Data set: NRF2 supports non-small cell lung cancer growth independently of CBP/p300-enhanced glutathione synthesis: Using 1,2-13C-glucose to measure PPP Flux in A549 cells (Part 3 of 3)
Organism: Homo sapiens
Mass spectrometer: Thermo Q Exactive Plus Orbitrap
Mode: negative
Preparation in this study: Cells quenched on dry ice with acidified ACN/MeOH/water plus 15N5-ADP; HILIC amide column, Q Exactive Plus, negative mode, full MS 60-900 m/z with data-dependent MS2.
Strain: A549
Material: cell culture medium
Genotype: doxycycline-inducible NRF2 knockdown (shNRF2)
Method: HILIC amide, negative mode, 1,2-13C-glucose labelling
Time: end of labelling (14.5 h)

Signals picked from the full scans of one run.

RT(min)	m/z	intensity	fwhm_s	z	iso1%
3.99	249.100	1.8e5	3	-	-
3.99	60.031	1.7e5	3	-	-
3.99	141.070	1.6e5	6	-	-
3.99	421.095	1.5e5	7	-	-
3.99	234.921	1.2e5	21	-	-
4.00	125.899	2.0e5	2	-	-
4.00	161.913	1.3e5	10	-	-
4.00	176.948	1.2e5	2	-	-
4.00	327.063	9.6e5	7	-	-
4.00	366.548	1.5e5	7	2	53
4.00	114.933	1.6e6	3	-	-
4.00	248.847	1.6e5	5	-	-
4.01	96.975	8.6e5	17	-	-
4.02	98.971	3.9e5	10	-	-
4.02	365.389	2.0e5	2	-	-
4.02	274.881	2.9e5	29	-	-
4.03	141.022	1.4e5	3	-	-
4.03	141.070	1.6e5	4	-	-
4.03	125.899	2.2e5	3	-	-
4.04	248.987	2.1e5	21	-	-
4.04	150.058	1.1e5	3	-	-
4.05	148.052	3.0e5	5	-	-
4.05	74.023	1.4e5	6	-	-
4.06	147.029	2.1e5	11	-	-
4.06	149.055	1.7e5	4	-	-
4.06	102.055	1.3e5	5	-	-
4.06	151.062	7.0e5	6	-	-
4.06	193.035	1.9e5	6	-	-
4.07	146.045	1.4e6	3	1	12
4.07	128.034	1.9e5	5	-	-
4.07	293.176	1.1e5	17	-	-
4.07	314.980	3.5e5	4	-	-
4.07	125.899	2.1e5	2	-	-
4.07	141.010	1.4e5	3	-	-
4.08	137.026	1.1e5	7	-	-
4.08	142.974	6.2e5	3	-	-
4.08	162.939	3.9e5	3	-	-
4.08	137.035	1.7e5	9	-	-
4.08	248.847	1.6e5	3	-	-
4.09	118.050	3.0e5	6	-	-
4.09	213.149	1.3e5	10	-	-
4.09	238.994	1.2e5	4	-	-
4.09	228.042	1.1e5	3	-	-
4.09	277.713	1.4e5	4	-	-
4.09	342.567	6.9e5	7	2	38
4.09	118.926	5.0e5	2	-	-
4.09	371.570	2.4e5	4	-	-
4.09	233.978	1.6e5	20	-	-
4.10	370.403	1.5e5	3	-	-
4.10	197.993	1.8e5	19	-	-
4.10	143.990	1.6e5	6	-	-
4.11	423.589	3.5e5	5	1	17
4.11	60.031	1.7e5	4	-	-
4.11	198.990	1.6e5	21	-	-
4.11	249.100	1.5e5	5	-	-
4.11	141.011	1.4e5	4	-	-
4.11	118.926	6.8e5	1	-	-
4.11	375.027	1.6e5	2	-	-
4.11	141.069	1.5e5	4	-	-
4.11	372.072	1.0e5	4	-	-
4.12	222.367	1.8e5	3	-	-
4.12	154.946	1.1e6	17	-	-
4.12	115.920	3.6e5	52	-	-
4.12	60.019	2.6e5	1	-	-
4.12	145.061	7.3e5	5	-	-
4.12	367.040	4.1e5	6	-	-
4.13	116.923	1.9e5	3	-	-
4.13	424.091	2.2e5	3	-	-
4.13	224.877	2.2e5	12	-	-
4.14	232.979	1.4e6	43	-	-
4.14	125.899	2.4e5	6	-	-
4.14	257.015	2.4e5	24	-	-
4.14	217.011	2.2e5	7	-	-
4.14	409.591	2.8e5	6	2	47
4.14	176.843	1.1e5	10	-	-
4.15	208.934	1.4e6	8	-	-
4.15	134.894	1.3e6	1	-	-
4.15	210.931	6.4e5	7	-	-
4.15	136.891	4.0e5	1	-	-
4.15	286.912	2.9e5	3	-	-
4.15	96.969	2.7e5	2	-	-
4.15	250.982	2.4e5	7	-	-
4.15	135.894	1.6e5	1	-	-
4.15	130.956	1.4e5	7	-	-
4.15	209.934	1.2e5	4	-	-
4.15	288.909	1.2e5	5	-	-
4.15	303.013	1.2e5	3	-	-
4.15	116.923	2.1e5	4	-	-
4.17	237.364	3.5e5	6	3	33
4.17	116.968	2.0e5	6	-	-
4.17	174.961	1.9e5	9	-	-
4.17	370.403	1.6e5	2	-	-
4.17	141.069	1.3e5	2	-	-
4.17	234.976	1.5e5	7	-	-
4.17	357.554	1.3e5	2	-	-
4.17	312.059	1.2e5	4	-	-
4.18	173.957	8.1e5	25	-	-
4.18	116.886	2.4e5	5	-	-
4.18	132.029	1.9e5	7	-	-
4.18	367.542	1.7e5	7	2	46
4.18	248.847	1.6e5	8	-	-
4.18	363.578	1.2e5	2	-	-
4.18	237.030	7.2e5	7	-	-
4.18	116.923	2.4e5	7	-	-
4.18	130.991	1.4e5	10	-	-
4.20	239.077	1.6e6	3	1	10
4.20	62.003	2.0e5	3	-	-
4.20	270.889	1.8e5	9	-	-
4.20	179.055	1.2e6	3	1	6
4.20	116.933	4.8e5	9	-	-
4.20	337.906	4.4e5	24	-	-
4.20	215.032	3.7e5	3	-	-
4.20	99.924	3.3e5	2	-	-
4.20	125.899	3.1e5	4	-	-
4.20	116.968	2.3e5	3	-	-
4.20	334.054	2.2e5	5	-	-
4.20	249.100	1.6e5	3	-	-
4.20	242.052	1.5e5	2	-	-
4.20	351.057	1.5e5	5	-	-
4.20	141.070	1.5e5	3	-	-
4.20	217.029	1.4e5	2	-	-
4.20	284.920	1.4e5	8	-	-
4.21	240.067	3.8e5	5	-	-
4.21	278.981	3.0e5	2	-	-
4.21	104.034	1.6e5	4	-	-
4.22	313.931	7.9e5	10	-	-
4.22	236.870	7.6e5	4	-	-
4.22	239.871	6.9e5	5	-	-
4.22	158.892	3.6e5	4	-	-
4.22	285.060	2.2e5	3	-	-
4.22	315.849	1.7e5	3	-	-
4.22	355.978	1.6e5	8	-	-
4.22	204.903	1.2e5	4	-	-
4.22	96.959	1.0e6	1	-	-
4.22	162.893	9.4e5	5	-	-
4.22	156.894	5.4e5	5	-	-
4.22	137.939	4.2e5	29	-	-
4.22	141.524	4.1e5	4	-	-
4.22	140.985	3.3e5	13	-	-
4.22	274.880	2.9e5	9	-	-
4.22	351.860	1.6e5	6	-	-
4.22	133.923	1.5e5	12	-	-
4.22	391.909	1.4e5	7	-	-
4.22	161.913	1.3e5	9	-	-
4.22	368.871	1.2e5	7	-	-
4.23	163.519	9.7e5	5	2	21
4.23	370.731	5.6e5	3	3	78
4.23	131.045	4.2e5	6	-	-
4.23	210.900	2.0e5	9	-	-
4.23	316.848	1.2e5	4	-	-
4.23	238.870	1.3e6	4	-	-
4.23	234.872	1.2e6	5	-	-
4.23	132.922	1.0e6	45	-	-
4.23	159.893	6.4e5	5	-	-
4.23	160.892	6.2e5	5	-	-
4.23	161.893	4.0e5	4	-	-
4.23	164.895	3.6e5	4	-	-
4.23	256.961	2.3e5	24	-	-
4.23	337.796	1.1e5	4	-	-
4.24	114.933	1.6e6	3	-	-
4.24	237.871	1.3e6	4	-	-
4.24	284.057	1.3e6	4	-	-
4.24	135.944	1.0e6	25	-	-
4.24	118.926	9.2e5	9	-	-
4.24	192.911	8.6e5	10	-	-
4.24	273.883	7.8e5	8	-	-
4.24	242.873	7.3e5	5	-	-
4.24	112.954	6.4e5	10	-	-
4.24	196.902	5.4e5	9	-	-
4.24	143.915	2.3e5	11	-	-
4.24	371.400	2.2e5	3	-	-
4.24	290.894	2.1e5	4	-	-
4.24	116.924	1.9e5	5	-	-
4.24	344.062	1.5e5	3	-	-
4.24	246.937	1.4e5	4	-	-
4.24	340.796	1.2e5	4	-	-
4.24	82.012	1.1e5	5	-	-
4.24	350.861	4.9e5	9	-	-
4.24	228.370	3.9e5	4	3	30
4.24	237.952	3.4e5	10	-	-
4.24	318.848	2.1e5	4	-	-
4.24	273.891	1.3e5	9	-	-
4.24	321.065	1.0e5	9	-	-
4.25	116.969	2.5e5	3	-	-
4.25	213.482	2.4e5	3	-	-
4.25	556.600	1.9e5	2	2	82
4.25	328.241	1.6e5	2	-	-
4.25	175.024	1.5e5	1	-	-
4.25	209.009	9.2e5	2	-	-
4.25	417.073	4.8e5	21	1	44
4.25	254.949	2.4e5	2	-	-
4.25	249.100	1.6e5	10	-	-
4.25	343.059	1.7e6	3	2	47
4.25	114.935	8.6e5	7	-	-
4.25	98.955	4.3e5	2	-	-
4.25	157.005	2.0e5	35	-	-
4.25	61.019	1.9e5	3	-	-
4.25	418.583	1.3e5	2	-	-
4.25	260.873	1.2e5	2	-	-
4.26	410.083	9.2e5	2	2	48
4.26	282.385	5.3e5	3	3	65
4.26	276.931	1.5e5	3	-	-
4.26	364.071	1.3e5	4	-	-
4.26	216.909	1.2e5	1	-	-
4.26	121.040	1.1e5	4	-	-
4.27	383.053	5.5e5	2	2	55
4.27	354.050	4.5e5	1	2	28
4.27	435.072	4.2e5	2	2	66
4.27	290.047	3.7e5	1	-	-
4.27	289.712	3.4e5	3	-	-
4.27	421.074	2.7e5	1	2	59
4.27	125.899	2.4e5	5	-	-
4.27	350.028	2.0e5	3	-	-
4.27	350.067	1.2e5	2	-	-
4.27	178.962	6.5e5	2	-	-
4.27	141.069	4.9e5	2	-	-
4.27	410.050	2.9e5	2	-	-
4.27	238.950	1.6e5	1	-	-
4.27	195.050	7.9e5	2	-	-
4.27	200.944	5.8e5	3	-	-
4.27	184.937	1.9e5	4	-	-
4.27	248.847	1.4e5	3	-	-
4.28	282.948	3.6e5	3	-	-
4.28	157.970	1.7e5	1	-	-
4.28	119.946	1.2e5	1	-	-
4.28	269.249	1.1e5	8	-	-
4.29	364.951	1.5e5	3	-	-
4.29	464.016	1.4e5	4	-	-
4.29	227.165	1.2e5	2	-	-
4.29	129.975	7.4e5	2	-	-
4.29	147.946	5.1e5	5	-	-
4.29	254.961	3.1e5	5	-	-
4.29	149.944	2.5e5	6	-	-
4.29	283.029	1.7e5	5	-	-
4.30	180.041	3.6e5	3	-	-
4.30	193.921	1.5e5	2	-	-
4.30	95.024	1.3e5	4	-	-
4.30	135.019	1.3e5	6	-	-
4.30	117.000	1.9e5	3	-	-
4.30	126.055	1.1e5	5	-	-
4.30	330.976	1.1e5	1	-	-
4.30	215.014	1.3e6	3	-	-
4.30	267.091	1.1e6	3	-	-
4.30	327.057	5.9e5	2	-	-
4.30	276.992	3.6e5	2	-	-
4.30	345.016	3.4e5	3	-	-
4.30	263.013	3.2e5	3	-	-
4.30	323.045	2.8e5	1	-	-
4.30	127.995	2.7e5	3	-	-
4.30	137.026	2.7e5	3	-	-
4.30	295.130	1.8e5	2	-	-
4.30	390.001	1.7e5	1	-	-
4.30	574.993	1.6e5	3	-	-
4.30	295.086	1.6e5	3	-	-
4.30	175.043	1.5e5	1	-	-
4.30	395.149	1.4e5	2	-	-
4.30	320.997	1.3e5	3	-	-
4.31	633.036	1.4e6	2	-	-
4.31	463.013	8.4e5	3	-	-
4.31	537.017	8.2e5	2	-	-
4.31	619.020	5.2e5	1	-	-
4.31	217.011	5.1e5	3	-	-
4.31	715.039	5.0e5	1	-	-
4.31	358.995	3.9e5	2	-	-
4.31	545.016	3.6e5	3	-	-
4.31	440.998	3.4e5	1	-	-
4.31	122.021	2.9e5	4	-	-
4.31	165.022	2.9e5	4	-	-
4.31	427.019	2.3e5	2	-	-
4.31	116.971	2.2e5	3	-	-
4.31	139.804	2.1e5	2	-	-
4.31	142.243	2.1e5	4	-	-
4.31	155.031	2.1e5	3	-	-
4.31	225.994	1.9e5	1	-	-
4.31	206.004	1.9e5	2	-	-
4.31	194.988	1.8e5	1	-	-
4.31	492.991	1.8e5	2	-	-
4.31	656.997	1.8e5	2	-	-
4.31	307.998	1.7e5	2	-	-
4.31	410.988	1.4e5	3	-	-
4.31	76.256	1.4e5	2	-	-
4.31	171.027	1.3e5	2	-	-
4.31	265.075	1.3e6	3	1	11
4.31	181.009	1.1e6	4	-	-
4.31	154.993	7.0e5	3	-	-
4.31	249.025	6.1e5	2	-	-
4.31	145.050	3.7e5	2	-	-
4.31	180.037	3.3e5	2	-	-
4.31	422.149	3.3e5	2	-	-
4.31	294.982	3.0e5	3	-	-
4.31	351.112	3.0e5	2	-	-
4.31	222.030	2.9e5	2	-	-
4.31	181.034	2.7e5	3	-	-
4.31	213.049	1.8e5	2	-	-
4.31	509.022	1.7e5	3	-	-
4.31	336.964	1.5e5	3	-	-
4.31	95.980	1.5e5	3	-	-
4.31	96.008	1.2e5	4	-	-
4.32	120.015	5.8e5	3	-	-
4.32	197.092	3.5e5	2	-	-
4.32	82.002	3.4e5	4	-	-
4.32	268.130	2.5e5	3	-	-
4.32	627.018	2.1e5	2	-	-
4.32	197.048	2.1e5	3	-	-
4.32	123.055	1.8e5	1	-	-
4.32	346.260	1.4e5	4	-	-
4.32	301.052	1.3e5	3	-	-
4.32	381.009	1.6e6	4	1	16
4.32	112.984	6.4e5	6	-	-
4.32	125.004	2.3e5	3	-	-
4.32	130.930	2.3e5	3	-	-
4.32	142.995	2.1e5	5	-	-
4.32	191.921	2.1e5	3	-	-
4.32	103.955	1.9e5	6	-	-
4.32	227.201	1.8e5	14	-	-
4.32	139.805	1.8e5	2	-	-
4.32	109.985	1.4e5	4	-	-
4.32	253.075	1.4e5	2	-	-
4.33	118.029	3.3e5	18	-	-
4.33	284.990	1.7e5	6	-	-
4.33	135.019	1.4e5	2	-	-
4.33	248.847	1.3e5	4	-	-
4.34	141.071	1.5e6	3	-	-
4.34	134.046	1.0e6	79	-	-
4.34	119.946	1.3e5	5	-	-
4.34	125.899	3.0e5	1	-	-
4.34	157.970	2.5e5	1	-	-
4.34	171.874	1.6e5	20	-	-
4.34	116.933	4.6e5	7	-	-
4.34	237.952	3.3e5	8	-	-
4.34	320.048	1.8e5	1	-	-
4.34	238.950	1.8e5	5	-	-
4.34	356.978	1.6e5	1	-	-
4.35	289.712	4.4e5	1	3	35
4.35	125.899	2.4e5	2	-	-
4.35	72.992	1.8e5	17	-	-
4.35	248.960	1.7e5	2	-	-
4.35	101.980	1.6e5	2	-	-
4.35	105.018	1.3e5	1	-	-
4.35	432.065	1.3e5	2	-	-
4.35	218.942	1.2e5	3	-	-
4.35	112.014	1.1e5	9	-	-
4.35	421.074	4.3e5	2	2	69
4.35	96.975	4.3e5	6	-	-
4.35	117.018	3.1e5	7	-	-
4.35	435.072	2.6e5	2	2	42
4.35	282.385	2.5e5	2	3	53
4.35	383.053	1.6e5	1	-	-
4.36	212.979	1.1e6	52	-	-
4.36	372.062	4.1e5	5	2	42
4.36	375.061	1.6e5	2	-	-
4.36	163.519	1.6e5	3	-	-
4.36	383.881	1.6e5	8	-	-
4.36	354.050	1.5e5	4	2	66
4.36	114.019	1.1e5	16	-	-
4.36	410.083	1.6e6	4	2	44
4.36	364.070	9.3e5	3	2	40
4.36	424.081	8.0e5	3	2	55
4.36	329.050	5.9e5	4	-	-
4.36	174.933	2.3e5	20	-	-
4.36	228.370	1.7e5	5	-	-
4.36	378.058	1.2e5	3	-	-
4.37	362.071	1.4e5	4	3	77
4.37	156.943	2.1e5	78	-	-
4.37	418.080	1.7e5	2	-	-
4.37	116.923	1.3e5	2	-	-
4.38	132.922	1.0e6	20	-	-
4.38	343.059	9.8e5	6	2	35
4.38	419.089	3.6e5	22	-	-
4.38	411.087	2.9e5	2	-	-
4.38	284.057	1.5e5	7	-	-
4.38	159.893	1.3e5	13	-	-
4.39	160.892	1.1e5	11	-	-
4.39	238.870	1.9e5	7	-	-
4.39	239.871	1.1e5	10	-	-
4.40	142.517	4.2e5	1	-	-
4.40	248.846	1.3e5	5	-	-
4.40	116.886	2.0e5	3	-	-
4.40	278.293	1.2e5	2	-	-
4.41	447.084	1.2e5	18	-	-
4.41	370.731	2.8e5	6	-	-
4.42	88.987	5.3e5	16	-	-
4.42	116.933	4.8e5	4	-	-
4.42	378.386	4.1e5	2	-	-
4.42	125.899	2.7e5	4	-	-
4.42	344.062	1.3e5	5	-	-
4.42	87.044	1.3e5	17	-	-
4.42	327.087	1.1e5	9	-	-
4.42	309.171	1.1e5	5	-	-
4.42	88.039	1.1e5	6	-	-
4.42	162.893	1.6e5	8	-	-
4.42	175.002	8.4e5	5	2	27
4.42	278.042	2.4e5	2	-	-
4.42	197.060	2.0e5	4	-	-
4.42	356.395	1.3e5	4	-	-
4.42	237.030	1.3e5	6	-	-
4.42	158.993	1.3e5	5	-	-
4.42	129.026	1.3e5	2	-	-
4.42	385.714	1.0e5	2	3	86
4.43	371.058	9.2e5	9	3	67
